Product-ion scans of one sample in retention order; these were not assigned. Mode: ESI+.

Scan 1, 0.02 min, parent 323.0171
{"peaks": [[323.0188,100],[305.0278,1],[304.0243,7],[295.0240,17],[251.0341,13],[223.0391,1],[175.0027,1]]}

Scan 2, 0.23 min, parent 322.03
{"peaks": [[305.0287,3],[304.0253,100],[303.0413,7],[295.0249,58],[251.0349,41],[223.0398,4]]}

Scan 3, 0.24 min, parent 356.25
{"peaks": [[347.7409,100],[347.2491,9],[340.0388,3],[338.7358,3],[292.7226,4],[291.1988,10],[290.7069,22],[286.0093,19],[285.0096,11],[284.2093,13],[282.1937,23],[267.9987,30],[266.9991,19],[114.0913,3]]}

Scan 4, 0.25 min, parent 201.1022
{"peaks": [[201.1022,100],[184.0758,4],[108.0444,38],[94.0651,1]]}

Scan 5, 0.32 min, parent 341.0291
{"peaks": [[331.7558,22],[331.2542,58],[324.9867,17],[323.0189,8],[322.2494,2],[322.0710,3],[322.0347,3],[277.2296,31],[276.7278,100],[267.7225,3],[228.1595,6],[227.1755,18],[211.1522,3],[210.1490,28]]}

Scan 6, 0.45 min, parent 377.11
{"peaks": [[377.1131,92],[358.0709,2],[349.0818,100],[331.0713,18],[321.0507,11],[305.0082,2],[303.0392,3],[193.0130,3]]}

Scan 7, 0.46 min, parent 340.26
{"peaks": [[331.7556,12],[331.2541,60],[322.2488,3],[322.0347,3],[277.2294,15],[276.7277,100],[267.7225,4],[228.1594,6],[227.1755,20],[211.1522,2],[210.1489,29]]}

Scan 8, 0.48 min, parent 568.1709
{"peaks": [[568.1746,6],[551.1647,43],[550.4322,13],[550.1609,8],[533.1542,7],[524.1437,100],[523.1132,7],[506.1069,13],[369.0799,32],[368.0763,24],[351.0692,20],[350.0659,24],[202.1055,4],[201.1021,10]]}

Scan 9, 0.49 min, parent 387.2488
{"peaks": [[387.2488,13],[378.6986,3],[369.2382,100],[369.0794,4],[355.2229,31],[337.2121,38],[242.1751,3],[228.1594,3],[227.1754,3],[210.1489,3],[202.0499,4]]}

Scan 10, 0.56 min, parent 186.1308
{"peaks": [[177.0553,3],[172.0576,5],[169.1223,19],[169.0648,2],[168.1383,6],[167.9171,3],[163.1149,51],[151.1119,5],[145.1044,100],[133.1012,4],[127.0938,17],[93.0573,20],[85.0648,3]]}

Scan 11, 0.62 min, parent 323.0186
{"peaks": [[323.0200,100],[305.0290,4],[304.0255,24],[295.0251,14],[251.0350,11],[223.0399,1],[175.0033,1]]}

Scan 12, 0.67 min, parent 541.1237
{"peaks": [[541.1180,4],[524.1235,32],[524.0907,14],[523.1165,14],[506.0885,6],[202.1064,65],[201.1032,100],[200.0955,2]]}

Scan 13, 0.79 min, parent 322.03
{"peaks": [[322.0344,7],[305.0275,5],[304.0239,100],[303.0398,3],[295.0235,69],[251.0337,55],[223.0388,5]]}

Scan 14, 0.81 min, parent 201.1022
{"peaks": [[201.1021,100],[184.0757,4],[108.0443,38],[94.0651,1]]}

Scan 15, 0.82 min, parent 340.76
{"peaks": [[331.7556,19],[331.2541,63],[324.9868,2],[322.2488,2],[277.2295,27],[276.7277,100],[267.7225,3],[228.1594,6],[227.1754,16],[211.1522,3],[210.1489,29]]}

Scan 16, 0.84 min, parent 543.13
{"peaks": [[532.0219,4],[531.5198,5],[527.2677,4],[525.1269,30],[525.0946,28],[524.9697,4],[524.1385,24],[524.0879,9],[507.0907,12],[506.0844,3],[203.1091,26],[202.1058,76],[201.1026,100],[200.0946,12]]}

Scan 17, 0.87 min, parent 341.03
{"peaks": [[331.7561,21],[331.2545,62],[324.9871,3],[277.2299,29],[276.7281,100],[267.7231,3],[228.1597,6],[227.1758,19],[211.1525,3],[210.1492,29]]}

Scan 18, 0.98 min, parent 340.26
{"peaks": [[331.7573,15],[331.2556,62],[322.2504,3],[277.2308,19],[276.7291,100],[267.7237,3],[228.1605,6],[227.1765,20],[211.1531,2],[210.1499,29]]}

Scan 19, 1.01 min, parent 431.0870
{"peaks": [[414.0797,23],[413.0764,100]]}

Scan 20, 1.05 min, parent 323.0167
{"peaks": [[323.0179,100],[305.2218,1],[305.0270,1],[304.0235,9],[295.0231,17],[251.0334,13],[223.0384,1],[175.0021,1]]}

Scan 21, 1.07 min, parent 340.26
{"peaks": [[331.7552,24],[331.2536,63],[322.2486,3],[277.2291,28],[276.7274,100],[267.7223,4],[228.1591,6],[227.1752,24],[211.1519,3],[210.1487,33],[209.1647,2]]}

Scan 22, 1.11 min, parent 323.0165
{"peaks": [[323.0182,100],[305.0273,3],[295.0233,23],[251.0336,18],[223.0387,2]]}

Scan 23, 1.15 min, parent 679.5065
{"peaks": [[679.5113,100],[663.5095,1],[662.5056,8],[661.5022,19],[644.4954,1],[643.4918,3],[562.3961,3],[453.3642,1],[453.3432,2],[452.3601,5],[436.3173,3],[435.3335,7],[336.2285,3],[326.2805,2]]}

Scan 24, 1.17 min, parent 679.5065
{"peaks": [[679.5131,100],[662.5074,4],[661.5041,7],[643.4937,2],[569.4769,1],[562.3972,2],[453.3650,1],[453.3445,2],[452.3612,5],[436.3380,4],[435.3346,13],[336.2294,4],[326.2813,2],[209.1656,2]]}

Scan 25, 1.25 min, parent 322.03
{"peaks": [[322.0341,16],[304.0235,100],[295.0231,2]]}

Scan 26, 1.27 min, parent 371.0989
{"peaks": [[362.2177,7],[361.7116,4],[361.2110,15],[355.0691,100],[353.0735,9],[352.0710,37],[350.0646,2],[339.2175,10],[338.2149,44],[337.2114,3],[211.1518,2]]}

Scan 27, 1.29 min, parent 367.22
{"peaks": [[359.2135,4],[358.7148,15],[358.2132,54],[357.7118,5],[357.2174,3],[350.0654,100],[349.2079,6],[322.0339,2],[245.1293,5],[209.1645,4]]}

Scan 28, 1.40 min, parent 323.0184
{"peaks": [[323.0201,100],[305.0289,12],[304.0254,76],[295.0251,10],[251.0351,7]]}

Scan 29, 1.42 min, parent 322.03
{"peaks": [[304.0253,100]]}

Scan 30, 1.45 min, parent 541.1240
{"peaks": [[541.1175,9],[524.1218,27],[524.0882,11],[523.1162,21],[506.0862,4],[202.1058,54],[201.1025,100],[200.0950,6]]}

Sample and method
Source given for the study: environmental samples
Mass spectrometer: LTQ Orbitrap Velos Pro
Sample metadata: material: stream water; setting: Alex Branch stream; treatment: DBNPA biocide; microcosm type: abiotic; time: day 14; health: hydraulic fracturing impacted
Data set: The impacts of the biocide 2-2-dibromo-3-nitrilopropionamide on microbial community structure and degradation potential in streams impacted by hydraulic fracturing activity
